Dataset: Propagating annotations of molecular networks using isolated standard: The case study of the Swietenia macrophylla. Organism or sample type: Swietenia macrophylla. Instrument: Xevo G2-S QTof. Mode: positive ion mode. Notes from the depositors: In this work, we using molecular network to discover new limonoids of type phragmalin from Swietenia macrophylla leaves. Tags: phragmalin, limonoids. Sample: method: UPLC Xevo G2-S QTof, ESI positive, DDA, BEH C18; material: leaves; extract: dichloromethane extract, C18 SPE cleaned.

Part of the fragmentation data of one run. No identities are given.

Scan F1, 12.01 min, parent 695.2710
{267.1341, 7};
{277.1207, 7};
{295.1265, 13};
{313.1218, 7};
{323.1240, 12};
{327.1342, 6};
{331.1294, 20};
{345.1446, 25};
{355.1310, 14};
{355.1491, 7};
{357.1457, 8};
{359.1247, 8};
{373.1397, 37};
{383.1272, 21};
{385.1361, 7};
{401.1357, 86};
{402.1394, 9};
{415.1514, 100};
{416.1547, 19};
{429.1302, 21};
{433.1626, 19};
{461.1548, 21};
{475.1760, 6};
{479.1702, 28};
{493.1857, 19};
{521.1644, 11};
{521.1879, 17};
{539.1902, 16}

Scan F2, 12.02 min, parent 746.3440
{155.0677, 63};
{173.0546, 25};
{195.0931, 43};
{195.1025, 31};
{213.0838, 26};
{231.0976, 20};
{241.0834, 76};
{251.1403, 21};
{279.1356, 86};
{280.1398, 18};
{289.1209, 36};
{297.1477, 54};
{307.1287, 63};
{317.1133, 31};
{325.1451, 31};
{335.1263, 60};
{339.1564, 21};
{349.1291, 18};
{353.1288, 24};
{353.1424, 23};
{367.1485, 48};
{371.1478, 19};
{385.1614, 100};
{403.1739, 71};
{445.1824, 42};
{499.1954, 29};
{503.2144, 33};
{503.2305, 22}

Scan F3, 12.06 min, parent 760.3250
{487.1951, 57};
{488.1985, 8};
{545.2380, 100};
{546.2415, 17};
{587.2494, 33};
{588.2524, 5};
{760.3206, 42}

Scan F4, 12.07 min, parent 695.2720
{277.1201, 6};
{295.1307, 10};
{305.1158, 6};
{323.1246, 11};
{331.1340, 10};
{345.1474, 30};
{355.1345, 7};
{373.1405, 29};
{374.1422, 6};
{383.1297, 18};
{385.1371, 8};
{401.1353, 71};
{402.1400, 15};
{415.1520, 100};
{416.1533, 16};
{417.1654, 10};
{429.1333, 12};
{433.1613, 18};
{447.1397, 6};
{461.1568, 29};
{479.1508, 9};
{479.1727, 34};
{480.1735, 6};
{493.1822, 14};
{521.1801, 28};
{522.1823, 6};
{539.1906, 12};
{540.1979, 6}

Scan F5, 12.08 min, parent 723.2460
{233.0975, 7};
{241.0812, 7};
{249.1272, 9};
{259.1038, 6};
{267.1353, 6};
{277.1163, 24};
{284.1139, 6};
{285.1241, 6};
{299.1403, 12};
{309.1223, 7};
{309.1434, 9};
{313.1216, 9};
{315.1344, 16};
{317.1498, 6};
{323.1273, 8};
{327.1326, 12};
{327.1541, 7};
{337.1185, 7};
{345.1375, 8};
{345.1510, 11};
{355.1329, 16};
{373.1454, 10};
{387.1750, 7};
{401.1373, 7};
{419.1454, 6};
{603.2021, 6};
{663.2189, 20};
{723.2411, 100}

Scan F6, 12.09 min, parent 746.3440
{145.0659, 24};
{155.0679, 76};
{163.0720, 100};
{173.0558, 28};
{175.1082, 24};
{185.0940, 38};
{195.1003, 68};
{201.0871, 28};
{213.0882, 41};
{223.1093, 28};
{231.0990, 34};
{237.1270, 30};
{241.0834, 97};
{247.0883, 29};
{251.1393, 54};
{261.1285, 50};
{265.1188, 32};
{271.0881, 27};
{278.1267, 27};
{279.1349, 94};
{289.1202, 60};
{297.1410, 54};
{307.1295, 84};
{317.1165, 24};
{325.1379, 26};
{335.1230, 27};
{349.1414, 25};
{367.1481, 24}

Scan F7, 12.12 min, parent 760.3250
{487.1950, 53};
{488.1978, 7};
{545.2377, 100};
{546.2413, 15};
{587.2492, 29};
{588.2518, 5};
{760.3203, 38}

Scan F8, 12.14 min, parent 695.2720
{249.1265, 30};
{263.1055, 28};
{267.1357, 40};
{277.0801, 31};
{305.1142, 27};
{309.1175, 34};
{315.1332, 27};
{319.1324, 33};
{327.1228, 35};
{331.1317, 53};
{337.1297, 26};
{343.1327, 39};
{345.1430, 100};
{355.1303, 30};
{357.1462, 56};
{359.1250, 28};
{365.1115, 26};
{373.1425, 75};
{374.1416, 32};
{375.1592, 29};
{383.1262, 46};
{385.1423, 38};
{401.1357, 69};
{403.1469, 39};
{404.1524, 27};
{415.1584, 71};
{429.1300, 29};
{433.1667, 35}

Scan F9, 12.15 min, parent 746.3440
{155.0755, 18};
{163.0703, 43};
{185.0928, 27};
{195.0980, 57};
{198.0940, 22};
{203.0990, 28};
{209.0952, 21};
{213.0923, 41};
{225.0868, 23};
{236.1173, 25};
{237.1235, 25};
{241.0848, 31};
{243.0991, 17};
{247.0948, 20};
{251.1031, 18};
{251.1358, 40};
{259.0887, 20};
{261.1262, 34};
{262.1371, 16};
{265.1142, 32};
{278.1204, 16};
{279.1348, 100};
{289.1185, 32};
{307.1362, 29};
{317.1104, 30};
{335.1164, 24};
{335.1297, 27};
{367.1589, 17}

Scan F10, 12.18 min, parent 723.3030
{337.1409, 8};
{365.1341, 5};
{373.1415, 6};
{383.1440, 6};
{387.1568, 5};
{401.1339, 9};
{405.1703, 8};
{415.1516, 12};
{419.1465, 16};
{433.1637, 30};
{434.1670, 7};
{447.1427, 8};
{451.1722, 8};
{461.1577, 27};
{462.1607, 7};
{479.1681, 34};
{480.1723, 7};
{493.1799, 9};
{521.1779, 20};
{535.2253, 5};
{539.1907, 17};
{561.2120, 9};
{579.2220, 100};
{580.2243, 19};
{639.2448, 87};
{640.2467, 22};
{641.2496, 6};
{723.3038, 33}

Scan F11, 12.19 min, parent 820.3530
{323.1245, 34};
{337.1377, 11};
{341.1369, 16};
{351.1203, 15};
{355.1514, 64};
{356.1560, 11};
{365.1354, 8};
{369.1307, 31};
{383.1458, 43};
{384.1468, 8};
{401.1568, 85};
{402.1597, 12};
{425.1546, 12};
{439.1725, 30};
{443.1695, 28};
{453.1891, 12};
{471.1998, 74};
{472.2028, 12};
{480.1697, 8};
{481.1819, 40};
{482.1845, 7};
{499.1942, 100};
{500.1977, 19};
{513.2104, 38};
{514.2144, 7};
{517.2064, 10};
{541.2073, 12};
{763.2931, 14}

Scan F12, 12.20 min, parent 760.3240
{155.0683, 28};
{195.0998, 27};
{213.0897, 32};
{241.0829, 100};
{242.0823, 19};
{259.0942, 20};
{261.1243, 34};
{279.1049, 18};
{279.1342, 47};
{289.1212, 24};
{297.1467, 29};
{307.1299, 53};
{317.1074, 25};
{321.1391, 18};
{335.1262, 70};
{339.1601, 18};
{353.1318, 20};
{357.1728, 20};
{367.1460, 49};
{367.1628, 22};
{368.1545, 25};
{385.1538, 40};
{385.1665, 44};
{403.1522, 27};
{403.1718, 26};
{427.1746, 36};
{445.1807, 32};
{545.2280, 29}

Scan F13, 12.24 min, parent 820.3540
{401.1572, 3};
{443.1696, 8};
{471.2005, 5};
{481.1849, 3};
{499.1944, 16};
{513.2109, 10};
{541.2027, 8};
{629.2601, 3};
{640.2468, 7};
{658.2607, 3};
{723.3050, 6};
{724.3072, 95};
{725.3085, 16};
{763.2983, 3};
{785.3045, 49};
{786.3062, 14};
{820.3428, 100}

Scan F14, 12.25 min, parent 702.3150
{173.0529, 3};
{197.1121, 6};
{241.0861, 4};
{277.1184, 6};
{291.1375, 4};
{295.1311, 4};
{309.1430, 8};
{337.1432, 4};
{341.1703, 5};
{351.1566, 12};
{369.1684, 44};
{370.1700, 8};
{387.1769, 29};
{388.1833, 5};
{429.1889, 37};
{430.1902, 6};
{465.1872, 3};
{469.2183, 7};
{483.2041, 3};
{487.2302, 100};
{488.2321, 21};
{529.2451, 5}

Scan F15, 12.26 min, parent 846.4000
{309.1078, 27};
{315.1357, 31};
{337.1387, 25};
{343.1306, 28};
{355.1354, 38};
{357.1471, 23};
{373.1419, 35};
{383.1452, 43};
{385.1391, 40};
{401.1349, 57};
{415.1559, 32};
{417.1600, 34};
{419.1467, 56};
{429.1295, 29};
{433.1543, 41};
{433.1700, 29};
{434.1692, 21};
{435.1671, 26};
{443.1459, 27};
{451.1671, 42};
{461.1585, 100};
{479.1559, 41};
{479.1712, 70};
{561.2115, 31};
{597.2286, 23};
{687.2921, 26};
{747.3054, 22};
{747.3315, 30}

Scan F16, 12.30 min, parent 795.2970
{105.0321, 10};
{305.1106, 10};
{319.1289, 11};
{361.1439, 9};
{381.1329, 10};
{389.1373, 13};
{391.1195, 13};
{405.1335, 27};
{409.1258, 14};
{423.1383, 20};
{433.1269, 52};
{451.1361, 50};
{461.1192, 31};
{462.1301, 10};
{465.1501, 44};
{466.1523, 15};
{469.1461, 10};
{475.1378, 100};
{476.1327, 14};
{479.1338, 52};
{480.1286, 9};
{487.1367, 58};
{488.1387, 19};
{493.1263, 9};
{493.1452, 35};
{511.1590, 30};
{529.1702, 12};
{615.1909, 17}

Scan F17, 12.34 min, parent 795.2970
{675.2075, 2};
{693.2173, 2};
{777.2783, 39};
{778.2823, 9};
{779.2831, 1};
{795.2889, 100}

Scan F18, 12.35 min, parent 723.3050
{337.1373, 11};
{373.1426, 11};
{389.1717, 9};
{401.1332, 9};
{419.1359, 10};
{419.1489, 19};
{433.1629, 45};
{434.1674, 10};
{461.1615, 37};
{465.1890, 9};
{479.1713, 35};
{480.1689, 18};
{493.1857, 17};
{509.2224, 19};
{521.1855, 10};
{529.2108, 9};
{533.2147, 14};
{535.2347, 10};
{539.1881, 15};
{561.2186, 16};
{570.2145, 12};
{579.2252, 67};
{580.2278, 14};
{587.2199, 10};
{639.2449, 100};
{640.2514, 19};
{641.2584, 11};
{723.3036, 25}

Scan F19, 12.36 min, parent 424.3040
{338.2009, 3};
{338.2149, 4};
{352.2254, 19};
{353.2325, 100};
{354.2352, 18}

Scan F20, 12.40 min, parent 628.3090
{511.2317, 100};
{512.2347, 16};
{551.2622, 8};
{611.2850, 9};
{612.2898, 3};
{628.3123, 91}

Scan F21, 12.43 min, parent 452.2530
{91.0527, 13};
{129.0659, 17};
{131.0823, 43};
{143.0822, 39};
{155.0674, 65};
{155.0810, 14};
{157.0945, 13};
{157.1024, 12};
{165.0674, 19};
{169.8706, 13};
{174.9830, 12};
{179.0733, 12};
{195.0887, 94};
{195.1153, 12};
{209.0989, 12};
{211.1358, 14};
{211.1454, 14};
{212.1133, 100};
{217.1004, 14};
{218.0936, 16};
{219.0401, 19};
{219.0775, 12};
{223.1126, 13};
{235.1021, 19};
{246.1030, 12};
{258.1797, 14};
{263.1442, 12};
{295.0087, 13}

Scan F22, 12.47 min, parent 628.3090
{375.1794, 6};
{423.2183, 5};
{433.2018, 4};
{451.2090, 30};
{452.2133, 5};
{469.2206, 78};
{470.2241, 11};
{511.2324, 100};
{512.2363, 19};
{551.2651, 8}

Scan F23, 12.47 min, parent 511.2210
{183.0757, 30};
{185.0915, 47};
{199.0894, 20};
{199.1118, 23};
{211.1058, 54};
{227.1049, 22};
{237.1230, 29};
{253.1193, 38};
{265.1215, 21};
{283.1301, 55};
{289.1523, 23};
{297.1472, 36};
{309.1478, 24};
{310.1479, 19};
{317.1451, 25};
{318.1620, 20};
{331.1631, 28};
{345.1868, 22};
{359.1636, 22};
{360.1622, 21};
{373.1823, 40};
{377.1737, 40};
{378.1704, 21};
{381.2044, 51};
{391.1887, 56};
{392.1889, 39};
{409.2009, 100};
{419.1864, 19}

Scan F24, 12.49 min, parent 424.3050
{264.1358, 4};
{280.1310, 3};
{281.1408, 6};
{338.2097, 28};
{339.2126, 4};
{352.2249, 100};
{353.2312, 81};
{354.2278, 4};
{354.2381, 8}

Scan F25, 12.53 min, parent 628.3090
{375.1783, 8};
{423.2146, 7};
{433.1997, 5};
{451.2100, 27};
{452.2159, 7};
{469.2201, 76};
{470.2233, 12};
{511.2319, 100};
{512.2362, 16};
{551.2633, 10}

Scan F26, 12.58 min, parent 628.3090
{357.1673, 5};
{375.1744, 19};
{391.1770, 4};
{391.1933, 5};
{419.1889, 5};
{423.2161, 9};
{451.2115, 42};
{452.2122, 7};
{452.2320, 3};
{469.2199, 89};
{470.2238, 30};
{471.2253, 4};
{511.2321, 100};
{512.2355, 34};
{513.2376, 5};
{551.2557, 10};
{552.2631, 4};
{552.2847, 3}

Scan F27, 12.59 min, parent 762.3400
{241.1163, 6};
{265.1226, 9};
{279.1252, 5};
{289.1201, 8};
{297.1474, 6};
{307.1301, 22};
{325.1450, 9};
{335.1299, 8};
{339.1571, 76};
{340.1603, 6};
{353.1400, 10};
{357.1647, 12};
{367.1516, 27};
{385.1631, 67};
{386.1656, 13};
{403.1729, 9};
{423.1753, 16};
{424.1830, 6};
{437.1975, 10};
{455.2071, 100};
{456.2068, 20};
{465.1829, 7};
{481.1851, 5};
{483.2022, 20};
{501.2115, 36};
{502.2080, 6};
{519.2218, 17};
{579.2229, 8}

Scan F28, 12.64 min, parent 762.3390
{339.1526, 6};
{367.1537, 5};
{385.1635, 27};
{386.1663, 7};
{423.1887, 4};
{455.1640, 3};
{455.2044, 100};
{456.2068, 15};
{483.2016, 11};
{501.2075, 8};
{502.2189, 3};
{519.2219, 5};
{571.2587, 6};
{579.2197, 3};
{589.2626, 4};
{658.2534, 3};
{723.2712, 3};
{727.2990, 90};
{728.2988, 30};
{729.3022, 7};
{745.2710, 5};
{745.3025, 17};
{745.3369, 5};
{746.3030, 5};
{762.3362, 76}

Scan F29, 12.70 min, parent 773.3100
{441.1520, 7};
{451.1417, 9};
{461.1189, 13};
{465.1529, 13};
{475.1390, 47};
{479.1309, 23};
{493.1351, 7};
{493.1530, 27};
{494.1535, 8};
{511.1579, 36};
{529.1758, 7};
{553.1721, 9};
{561.1754, 6};
{571.1664, 8};
{571.1878, 7};
{593.1999, 28};
{594.2053, 7};
{611.1993, 15};
{611.2230, 18};
{612.2270, 8};
{635.2112, 8};
{653.2228, 45};
{654.2209, 8};
{654.2451, 7};
{671.2308, 21};
{755.2948, 100};
{756.2940, 37};
{757.3029, 9}

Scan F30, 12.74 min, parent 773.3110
{755.2943, 57};
{756.2969, 13};
{757.2989, 2};
{773.3050, 100}

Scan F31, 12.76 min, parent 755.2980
{381.1308, 6};
{433.1286, 9};
{461.1229, 13};
{465.1541, 24};
{475.1374, 100};
{476.1403, 22};
{477.1508, 5};
{479.1314, 14};
{480.1280, 6};
{483.1662, 5};
{493.1478, 34};
{494.1500, 11};
{511.1555, 19};
{553.1674, 12};
{555.1794, 6};
{561.1747, 13};
{571.1756, 7};
{593.2011, 39};
{594.2023, 6};
{595.2111, 8};
{611.2131, 34};
{612.2148, 14};
{635.2151, 6};
{653.2267, 37};
{654.2275, 9};
{671.2314, 13};
{739.2964, 6};
{755.2947, 55}

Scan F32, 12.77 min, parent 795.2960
{347.1256, 13};
{377.1245, 11};
{391.1177, 13};
{405.1289, 25};
{407.1408, 13};
{415.1179, 18};
{423.1418, 20};
{433.1262, 55};
{437.1231, 18};
{447.1464, 11};
{451.1377, 36};
{452.1368, 13};
{461.1191, 32};
{465.1519, 34};
{469.1445, 16};
{475.1342, 72};
{476.1345, 12};
{479.1220, 11};
{479.1375, 27};
{487.1497, 13};
{493.1477, 41};
{511.1544, 38};
{615.1812, 15};
{693.2154, 15};
{751.2930, 23};
{753.2754, 35};
{754.2786, 11};
{795.2849, 100}

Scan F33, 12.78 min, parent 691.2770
{211.0734, 32};
{241.1205, 32};
{253.0845, 41};
{261.1225, 57};
{265.1217, 63};
{279.1368, 100};
{287.1421, 45};
{293.1099, 49};
{294.1176, 33};
{295.1000, 31};
{297.1372, 37};
{299.1423, 31};
{307.1266, 65};
{315.1326, 52};
{325.1316, 39};
{329.1435, 62};
{335.1233, 32};
{339.1384, 54};
{343.1284, 64};
{357.1501, 65};
{359.1611, 45};
{361.1400, 38};
{367.1424, 37};
{371.1337, 34};
{375.1539, 58};
{385.1422, 37};
{403.1534, 42};
{422.1685, 38}

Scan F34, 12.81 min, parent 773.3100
{755.2939, 61};
{756.2972, 15};
{773.3051, 100}

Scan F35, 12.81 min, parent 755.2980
{381.1200, 10};
{381.1351, 19};
{433.1221, 12};
{451.1395, 9};
{461.1203, 17};
{465.1553, 24};
{475.1379, 100};
{476.1385, 22};
{477.1520, 16};
{479.1298, 11};
{493.1479, 42};
{494.1463, 8};
{511.1566, 26};
{529.1721, 11};
{553.1733, 15};
{555.1897, 10};
{561.1733, 21};
{571.1859, 11};
{577.2114, 10};
{593.2021, 39};
{594.2108, 13};
{595.2242, 11};
{611.2095, 40};
{612.2122, 11};
{653.2237, 46};
{655.2342, 14};
{739.2982, 25};
{755.2905, 73}

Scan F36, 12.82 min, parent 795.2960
{391.1122, 20};
{405.1345, 20};
{415.1279, 12};
{423.1435, 28};
{433.1274, 62};
{434.1284, 18};
{451.1351, 48};
{452.1317, 13};
{461.1035, 12};
{461.1244, 30};
{465.1549, 46};
{475.1175, 13};
{475.1374, 68};
{476.1381, 26};
{479.1378, 16};
{483.1474, 13};
{487.1384, 28};
{493.1451, 42};
{493.1622, 16};
{494.1384, 13};
{511.1575, 54};
{649.2201, 13};
{651.2070, 14};
{693.2125, 15};
{751.3132, 15};
{753.2719, 43};
{754.2745, 16};
{795.2865, 100}

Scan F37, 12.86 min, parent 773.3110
{755.2938, 53};
{756.2960, 13};
{757.2992, 2};
{773.3048, 100}

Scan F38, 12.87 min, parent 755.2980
{381.1318, 37};
{433.1198, 13};
{459.1371, 16};
{461.1149, 21};
{465.1549, 13};
{475.1355, 100};
{476.1423, 15};
{477.1517, 43};
{479.1292, 20};
{481.1868, 31};
{493.1468, 38};
{511.1537, 24};
{559.1979, 31};
{561.1774, 14};
{577.1992, 22};
{577.2251, 12};
{583.2459, 13};
{593.2011, 38};
{594.2059, 24};
{595.2148, 36};
{611.2102, 37};
{653.2242, 40};
{671.2324, 17};
{679.2839, 18};
{713.2589, 12};
{739.2809, 18};
{739.3029, 41};
{755.2946, 60}

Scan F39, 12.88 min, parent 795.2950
{177.1094, 27};
{277.2027, 22};
{319.1306, 27};
{321.1086, 27};
{405.1318, 27};
{409.1300, 34};
{423.1466, 37};
{433.1301, 60};
{437.1487, 24};
{443.1079, 28};
{451.1378, 100};
{452.1354, 43};
{465.1541, 79};
{469.1502, 21};
{475.1262, 35};
{475.1382, 23};
{476.1479, 49};
{479.1121, 24};
{479.1292, 70};
{493.1431, 47};
{493.1567, 23};
{511.1458, 23};
{511.1658, 33};
{615.1816, 24};
{649.2307, 49};
{651.2067, 28};
{667.2372, 22};
{753.2761, 93}

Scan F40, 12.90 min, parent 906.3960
{259.0557, 51};
{273.1262, 47};
{285.1209, 42};
{289.1058, 38};
{303.1194, 44};
{315.1354, 34};
{325.0642, 51};
{331.1122, 38};
{331.1325, 49};
{339.1163, 48};
{341.1093, 43};
{355.1438, 35};
{359.1279, 38};
{373.1441, 86};
{383.1307, 36};
{387.1177, 47};
{391.1531, 100};
{401.1314, 73};
{401.1404, 37};
{415.1522, 44};
{419.1357, 77};
{419.1516, 41};
{433.1513, 43};
{433.1686, 65};
{479.1660, 73};
{493.1852, 69};
{494.1855, 43};
{561.2296, 45}

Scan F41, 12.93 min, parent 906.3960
{769.3099, 25};
{770.3139, 7};
{829.3226, 3};
{871.3436, 100};
{872.3457, 31};
{873.3535, 5}

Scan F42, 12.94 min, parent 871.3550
{271.0954, 7};
{291.0927, 8};
{357.0960, 18};
{389.1222, 16};
{391.1498, 11};
{415.1580, 14};
{419.1470, 8};
{433.1612, 14};
{447.1773, 8};
{451.1702, 14};
{461.1482, 8};
{461.1632, 17};
{465.1818, 8};
{475.1703, 8};
{479.1609, 9};
{479.1800, 18};
{493.1848, 100};
{494.1755, 19};
{497.2046, 7};
{511.1930, 15};
{535.1965, 7};
{561.2150, 15};
{575.2231, 13};
{593.2390, 31};
{709.2923, 14};
{751.2930, 7};
{769.3102, 15};
{811.2773, 7}

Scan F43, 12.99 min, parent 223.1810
{109.1009, 62};
{135.1200, 30};
{137.9586, 66};
{137.9648, 30};
{139.9649, 52};
{140.8948, 32};
{140.9247, 52};
{143.9649, 35};
{144.9135, 33};
{148.8800, 32};
{149.1256, 41};
{153.0699, 29};
{154.1311, 100};
{165.0859, 30};
{167.1394, 38};
{170.1058, 41};
{171.1022, 35};
{171.1102, 51};
{172.0528, 38};
{182.1044, 41};
{183.0952, 36};
{183.9309, 32};
{192.0921, 30};
{205.1769, 30};
{205.1875, 32};
{207.0260, 38};
{207.1173, 30};
{208.0839, 30}

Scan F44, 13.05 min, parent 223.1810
{91.0520, 66};
{97.9667, 37};
{125.0899, 46};
{141.9082, 44};
{143.8998, 66};
{153.1130, 49};
{153.1193, 39};
{154.0769, 61};
{157.0961, 68};
{161.0090, 37};
{165.0456, 41};
{165.0674, 61};
{165.1211, 37};
{165.1595, 39};
{167.1394, 76};
{179.0815, 46};
{181.0904, 51};
{182.0714, 41};
{182.1592, 41};
{189.0973, 41};
{192.0057, 39};
{195.0758, 63};
{195.1788, 49};
{197.1042, 61};
{197.1301, 42};
{205.1910, 100};
{210.1394, 42};
{211.1116, 93}

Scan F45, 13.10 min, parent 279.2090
{131.0813, 10};
{135.1126, 10};
{145.0983, 9};
{147.0767, 9};
{149.0205, 100};
{154.8677, 10};
{159.1147, 20};
{163.1091, 9};
{164.0799, 12};
{172.8563, 21};
{173.1303, 15};
{180.1005, 9};
{180.1119, 19};
{182.8588, 8};
{191.1426, 10};
{192.0898, 10};
{199.8595, 8};
{201.0449, 31};
{202.0489, 16};
{209.1522, 10};
{220.0858, 11};
{235.1625, 14};
{236.0120, 8};
{236.1598, 16};
{236.1736, 67};
{237.1673, 9};
{237.1748, 19};
{266.1346, 9}

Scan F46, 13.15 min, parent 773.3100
{653.2236, 2};
{755.2943, 54};
{756.2976, 12};
{757.3000, 2};
{773.3049, 100}

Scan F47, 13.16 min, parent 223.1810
{91.0497, 59};
{97.9702, 25};
{121.0950, 27};
{125.0855, 36};
{140.9044, 26};
{141.9561, 25};
{142.8949, 45};
{143.0738, 31};
{144.8943, 26};
{148.0870, 27};
{149.1327, 46};
{151.0712, 30};
{153.1220, 65};
{156.8972, 30};
{163.0330, 26};
{163.0419, 38};
{165.0660, 100};
{167.1007, 32};
{167.1261, 29};
{167.1444, 51};
{168.0528, 25};
{181.0947, 30};
{181.1150, 29};
{181.1390, 25};
{183.0200, 25};
{204.1803, 27};
{207.1159, 26};
{211.1244, 34}

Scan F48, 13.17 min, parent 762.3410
{339.1530, 15};
{359.1057, 12};
{391.1477, 15};
{395.1537, 21};
{419.1404, 11};
{423.1340, 23};
{437.1595, 12};
{443.1354, 20};
{444.1392, 12};
{447.1459, 11};
{451.1699, 21};
{453.1566, 12};
{455.1485, 11};
{455.1628, 23};
{465.1553, 46};
{469.1825, 29};
{469.2147, 16};
{470.1873, 17};
{483.1644, 23};
{497.1811, 100};
{498.1687, 15};
{498.1848, 17};
{515.1859, 74};
{516.1998, 11};
{569.2389, 22};
{597.2208, 12};
{597.2440, 20};
{727.3004, 26}

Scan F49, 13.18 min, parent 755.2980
{241.1222, 32};
{259.1436, 28};
{275.1116, 43};
{277.1244, 55};
{279.1330, 39};
{289.1175, 59};
{291.0912, 34};
{291.1359, 34};
{295.1263, 31};
{297.1329, 34};
{303.1330, 53};
{305.1169, 58};
{318.1264, 32};
{329.1148, 55};
{333.1115, 28};
{335.1216, 34};
{341.1135, 28};
{344.1271, 47};
{345.1088, 69};
{347.1286, 39};
{367.1455, 36};
{373.0985, 36};
{374.1430, 33};
{423.1492, 58};
{433.1272, 100};
{451.1386, 54};
{461.1192, 41};
{519.1981, 34}

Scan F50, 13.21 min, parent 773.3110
{653.2238, 3};
{755.2942, 58};
{756.2974, 14};
{773.3048, 100}

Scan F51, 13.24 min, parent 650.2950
{105.0317, 53};
{199.1084, 34};
{211.1098, 42};
{215.1026, 34};
{227.1001, 45};
{239.1425, 34};
{265.1188, 79};
{269.1458, 34};
{279.1357, 37};
{281.1124, 39};
{283.1287, 55};
{295.1280, 49};
{303.1743, 43};
{311.1642, 34};
{318.1504, 38};
{323.1252, 32};
{323.1634, 42};
{331.1618, 91};
{359.1674, 65};
{363.1914, 40};
{377.1754, 60};
{378.1788, 44};
{391.1906, 68};
{405.2049, 34};
{409.2049, 100};
{410.1954, 34};
{433.1919, 44};
{451.2125, 50}
